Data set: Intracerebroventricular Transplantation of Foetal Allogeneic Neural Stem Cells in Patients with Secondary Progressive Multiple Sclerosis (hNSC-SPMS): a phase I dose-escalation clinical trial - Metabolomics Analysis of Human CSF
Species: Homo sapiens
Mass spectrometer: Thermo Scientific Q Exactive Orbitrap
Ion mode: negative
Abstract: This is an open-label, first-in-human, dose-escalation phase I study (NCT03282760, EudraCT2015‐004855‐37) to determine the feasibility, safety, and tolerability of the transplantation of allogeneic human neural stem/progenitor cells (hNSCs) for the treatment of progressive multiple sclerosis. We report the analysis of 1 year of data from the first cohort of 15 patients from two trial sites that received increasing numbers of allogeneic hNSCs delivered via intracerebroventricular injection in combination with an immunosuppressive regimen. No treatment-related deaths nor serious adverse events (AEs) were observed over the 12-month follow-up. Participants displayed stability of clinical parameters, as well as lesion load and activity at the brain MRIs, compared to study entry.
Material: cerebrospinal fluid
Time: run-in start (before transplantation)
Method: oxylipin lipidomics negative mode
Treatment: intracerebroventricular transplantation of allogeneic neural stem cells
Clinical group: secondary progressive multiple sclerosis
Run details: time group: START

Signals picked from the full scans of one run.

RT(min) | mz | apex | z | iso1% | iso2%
0.68 | 694.4793 | 4.1e5 | - | - | -
0.68 | 402.6889 | 3.7e5 | - | - | -
0.68 | 468.6784 | 3.7e5 | - | - | -
0.68 | 526.6370 | 3.7e5 | - | - | -
0.68 | 288.7692 | 3.6e5 | - | - | -
0.68 | 623.5643 | 3.4e5 | - | - | -
0.69 | 270.7979 | 3.1e7 | - | - | -
0.69 | 272.7950 | 1.0e7 | - | - | -
0.69 | 212.8388 | 5.4e6 | - | - | -
0.69 | 386.7152 | 4.0e6 | - | - | -
0.69 | 154.8796 | 3.4e6 | - | - | -
0.69 | 618.5496 | 2.7e6 | 1 | 22 | 93
0.69 | 440.6796 | 2.6e6 | - | - | -
0.69 | 514.6580 | 2.1e6 | - | - | -
0.69 | 498.6383 | 2.0e6 | - | - | -
0.69 | 138.9197 | 2.0e6 | - | - | -
0.69 | 274.7921 | 1.7e6 | - | - | -
0.69 | 338.7852 | 1.7e6 | - | - | -
0.69 | 128.8909 | 1.6e6 | 1 | 15 | 106
0.69 | 798.4164 | 1.6e6 | - | - | -
0.69 | 616.5527 | 1.5e6 | 1 | 20 | -
0.69 | 284.7748 | 1.3e6 | - | - | -
0.69 | 508.6668 | 1.1e6 | - | - | -
0.69 | 674.5114 | 9.2e5 | - | - | -
0.69 | 566.6255 | 9.2e5 | - | - | -
0.69 | 736.4642 | 8.7e5 | 1 | 32 | 72
0.69 | 516.6550 | 8.5e5 | - | - | -
0.69 | 460.6478 | 8.2e5 | - | - | -
0.69 | 282.7777 | 7.6e5 | - | - | -
0.69 | 390.7093 | 7.6e5 | - | - | -
0.69 | 580.5592 | 6.2e5 | - | - | -
0.69 | 586.5935 | 5.4e5 | - | - | -
0.69 | 690.5313 | 5.0e5 | - | - | -
0.69 | 614.6459 | 4.2e5 | - | - | -
0.69 | 400.6921 | 4.0e5 | - | - | -
0.69 | 634.5241 | 3.8e5 | - | - | -
0.69 | 522.6006 | 3.8e5 | - | - | -
0.69 | 470.6755 | 3.7e5 | - | - | -
0.69 | 626.5397 | 3.4e5 | 1 | 64 | -
0.69 | 646.5279 | 3.3e5 | - | - | -
0.69 | 150.8855 | 1.0e7 | - | - | -
0.69 | 678.5054 | 2.0e6 | 1 | 16 | 73
0.69 | 140.9169 | 1.4e6 | 1 | 12 | -
0.69 | 516.6092 | 6.8e5 | - | - | -
0.69 | 458.6966 | 6.4e5 | - | - | -
0.69 | 498.7288 | 5.7e5 | - | - | -
0.69 | 590.5687 | 5.1e5 | - | - | -
0.69 | 206.9381 | 4.9e5 | - | - | -
0.69 | 556.6873 | 4.4e5 | - | - | -
0.69 | 554.6903 | 4.1e5 | - | - | -
0.69 | 440.7700 | 4.1e5 | - | - | -
0.70 | 215.0322 | 3.1e7 | 1 | 7 | 33
0.70 | 191.0190 | 5.1e6 | 1 | 8 | -
0.70 | 322.8559 | 2.1e6 | - | - | -
0.70 | 320.8588 | 1.7e6 | - | - | -
0.70 | 199.0372 | 1.5e6 | - | - | -
0.70 | 182.9462 | 9.1e5 | - | - | -
0.70 | 204.9410 | 7.3e5 | - | - | -
0.70 | 132.8851 | 7.3e5 | - | - | -
0.70 | 184.9434 | 7.0e5 | - | - | -
0.70 | 734.4672 | 6.6e5 | 1 | 40 | -
0.70 | 462.6450 | 6.0e5 | - | - | -
0.70 | 496.7316 | 5.6e5 | - | - | -
0.70 | 378.8175 | 5.4e5 | - | - | -
0.70 | 192.9752 | 5.4e5 | - | - | -
0.70 | 649.5260 | 5.1e5 | - | - | -
0.70 | 146.9819 | 8.6e6 | 1 | 3 | 32
0.70 | 175.0239 | 4.1e6 | 1 | 7 | -
0.70 | 167.0201 | 3.0e6 | 1 | 6 | -
0.70 | 324.8529 | 1.1e6 | - | - | -
0.70 | 380.8145 | 9.6e5 | - | - | -
0.70 | 128.0340 | 9.4e5 | - | - | -
0.70 | 189.0396 | 8.9e5 | - | - | -
0.70 | 192.9877 | 7.6e5 | - | - | -
0.70 | 226.9960 | 7.2e5 | - | - | -
0.70 | 264.8974 | 6.9e5 | - | - | -
0.70 | 262.9003 | 6.9e5 | - | - | -
0.70 | 382.8115 | 5.8e5 | - | - | -
0.70 | 197.0215 | 5.2e5 | - | - | -
0.70 | 217.0475 | 5.2e5 | - | - | -
0.70 | 438.7730 | 5.0e5 | - | - | -
0.70 | 129.0181 | 4.9e5 | - | - | -
0.70 | 111.0074 | 4.7e5 | - | - | -
0.70 | 173.0083 | 4.5e5 | - | - | -
0.70 | 185.9931 | 4.5e5 | - | - | -
0.70 | 237.0017 | 3.7e5 | - | - | -
0.70 | 788.4320 | 3.6e5 | - | - | -
0.70 | 506.7602 | 3.5e5 | - | - | -
0.71 | 201.0377 | 2.1e6 | - | - | -
0.71 | 135.0286 | 2.0e6 | - | - | -
0.71 | 106.0397 | 9.6e5 | - | - | -
0.71 | 103.0386 | 9.1e5 | - | - | -
0.71 | 160.9976 | 7.7e5 | - | - | -
0.71 | 119.0336 | 5.5e5 | - | - | -
0.71 | 142.9974 | 4.8e5 | - | - | -
0.71 | 388.8462 | 3.5e5 | - | - | -
0.72 | 269.0878 | 2.9e6 | 1 | 10 | -
0.72 | 117.0544 | 1.5e6 | - | - | -
0.72 | 330.8877 | 7.2e5 | - | - | -
0.72 | 332.8847 | 6.4e5 | - | - | -
0.72 | 243.0620 | 3.8e5 | - | - | -
0.72 | 390.8434 | 3.8e5 | - | - | -
0.72 | 113.0231 | 6.5e5 | - | - | -
0.72 | 588.6804 | 6.1e5 | - | - | -
0.72 | 101.0230 | 5.7e5 | - | - | -
0.72 | 590.6775 | 5.6e5 | - | - | -
0.73 | 179.0552 | 2.9e6 | 1 | 7 | -
0.73 | 230.8996 | 6.8e5 | - | - | -
0.73 | 530.7217 | 6.5e5 | - | - | -
0.73 | 532.7188 | 5.2e5 | - | - | -
0.73 | 209.0661 | 5.1e5 | - | - | -
0.73 | 470.7661 | 4.7e5 | - | - | -
0.73 | 474.7601 | 4.2e5 | - | - | -
0.73 | 414.8044 | 3.8e5 | - | - | -
0.73 | 143.0338 | 3.8e5 | - | - | -
0.73 | 225.0611 | 1.1e6 | - | - | -
0.73 | 228.9025 | 1.1e6 | - | - | -
0.73 | 472.7631 | 7.4e5 | - | - | -
0.73 | 112.9843 | 6.9e5 | - | - | -
0.73 | 296.8902 | 6.7e5 | - | - | -
0.73 | 181.0709 | 6.2e5 | - | - | -
0.73 | 298.8873 | 4.6e5 | - | - | -
0.73 | 354.8490 | 3.9e5 | - | - | -
0.73 | 356.8460 | 3.9e5 | - | - | -
0.73 | 528.7247 | 3.6e5 | - | - | -
0.74 | 127.0500 | 4.3e5 | - | - | -
0.75 | 145.0607 | 2.8e6 | - | - | -
0.75 | 161.0445 | 1.3e6 | - | - | -
0.78 | 238.9844 | 3.7e5 | - | - | -
0.79 | 134.8934 | 1.0e6 | - | - | -
0.79 | 303.9210 | 4.3e5 | - | - | -
0.79 | 128.8909 | 3.4e6 | 1 | 12 | 108
0.79 | 132.8852 | 1.6e6 | 1 | 8 | 15
0.79 | 153.8675 | 4.3e5 | - | - | -
0.80 | 160.8411 | 3.8e6 | - | - | -
0.80 | 165.8364 | 7.4e5 | - | - | -
0.80 | 146.8656 | 5.0e5 | - | - | -
0.80 | 144.8686 | 4.8e5 | - | - | -
0.80 | 255.8398 | 4.4e5 | - | - | -
0.80 | 253.8427 | 3.7e5 | - | - | -
0.80 | 197.8073 | 2.0e7 | 1 | 2 | 48
0.80 | 195.8103 | 1.6e7 | 1 | 2 | -
0.80 | 162.8381 | 3.5e6 | 1 | 21 | 29
0.80 | 201.8014 | 2.1e6 | 1 | 2 | 9
0.80 | 193.8149 | 9.2e5 | - | - | -
0.81 | 205.8391 | 3.7e5 | - | - | -
0.82 | 207.8362 | 3.5e5 | - | - | -
0.83 | 125.8720 | 8.4e5 | - | - | -
0.83 | 127.8690 | 6.0e5 | - | - | -
0.87 | 231.9675 | 5.7e5 | - | - | -
0.87 | 151.0252 | 4.0e5 | - | - | -
0.87 | 213.8889 | 3.5e5 | - | - | -
0.88 | 191.0192 | 4.1e6 | 1 | 6 | 1
0.88 | 201.0376 | 3.8e6 | 1 | 6 | -
0.88 | 164.0709 | 1.4e6 | 1 | 10 | -
0.88 | 128.0342 | 1.3e6 | 1 | 5 | -
0.88 | 279.9081 | 8.7e5 | - | - | -
0.88 | 203.0822 | 6.7e5 | 1 | 10 | -
0.88 | 270.9607 | 5.8e5 | 1 | 7 | 30
0.88 | 382.1008 | 5.3e5 | 1 | 14 | -
0.88 | 355.9453 | 5.0e5 | 1 | 13 | -
0.88 | 285.0731 | 4.8e5 | - | - | -
0.88 | 189.0399 | 4.4e5 | - | - | -
0.88 | 111.0075 | 3.7e5 | - | - | -
0.88 | 303.0838 | 3.6e5 | 1 | 12 | -
0.89 | 103.0388 | 2.6e6 | 1 | 5 | -
0.89 | 146.9821 | 2.5e6 | 1 | 3 | 31
0.89 | 215.0534 | 1.2e6 | 1 | 7 | -
0.89 | 179.0567 | 1.0e6 | 1 | 7 | -
0.89 | 157.0110 | 5.4e5 | - | - | -
0.89 | 160.9979 | 5.2e5 | - | - | -
0.91 | 115.0389 | 1.3e6 | 1 | 5 | -
0.94 | 109.0395 | 5.6e5 | 1 | 7 | -
0.95 | 106.0398 | 1.5e6 | 1 | 6 | -
1.03 | 289.9370 | 5.5e5 | - | - | -
1.09 | 117.0545 | 3.8e6 | 1 | 6 | -
1.09 | 185.0425 | 4.2e5 | 1 | 8 | -
1.10 | 175.0136 | 4.0e5 | 1 | 6 | 34
1.23 | 129.0546 | 1.5e6 | 1 | 6 | -
1.40 | 113.0708 | 3.4e5 | - | - | -
1.86 | 120.0555 | 3.4e5 | - | - | -
1.87 | 178.0979 | 4.8e5 | - | - | -
1.91 | 116.9273 | 2.6e6 | - | - | -
2.15 | 309.9635 | 4.4e5 | - | - | -
2.16 | 384.0006 | 1.7e6 | 1 | 24 | 13
2.16 | 409.9794 | 8.0e5 | 1 | 20 | 6
2.25 | 223.0279 | 2.3e7 | - | - | -
2.25 | 224.0272 | 3.0e6 | 1 | 9 | 6
2.25 | 225.0249 | 2.3e6 | 1 | 3 | 3
2.25 | 241.0387 | 1.4e6 | - | - | -
2.25 | 225.0073 | 1.3e6 | - | - | -
2.32 | 261.0984 | 9.1e6 | 1 | 9 | 7
2.32 | 307.1040 | 1.3e6 | 1 | 11 | 6
2.34 | 299.0266 | 4.8e5 | - | - | -
2.40 | 421.1869 | 1.7e6 | 1 | 25 | 4
2.42 | 223.0279 | 2.4e7 | - | - | -
2.42 | 224.0272 | 3.1e6 | 1 | 8 | 6
2.42 | 225.0249 | 2.5e6 | 1 | 2 | 3
2.42 | 225.0073 | 1.4e6 | 1 | 3 | 9
2.42 | 241.0387 | 1.2e6 | - | - | -
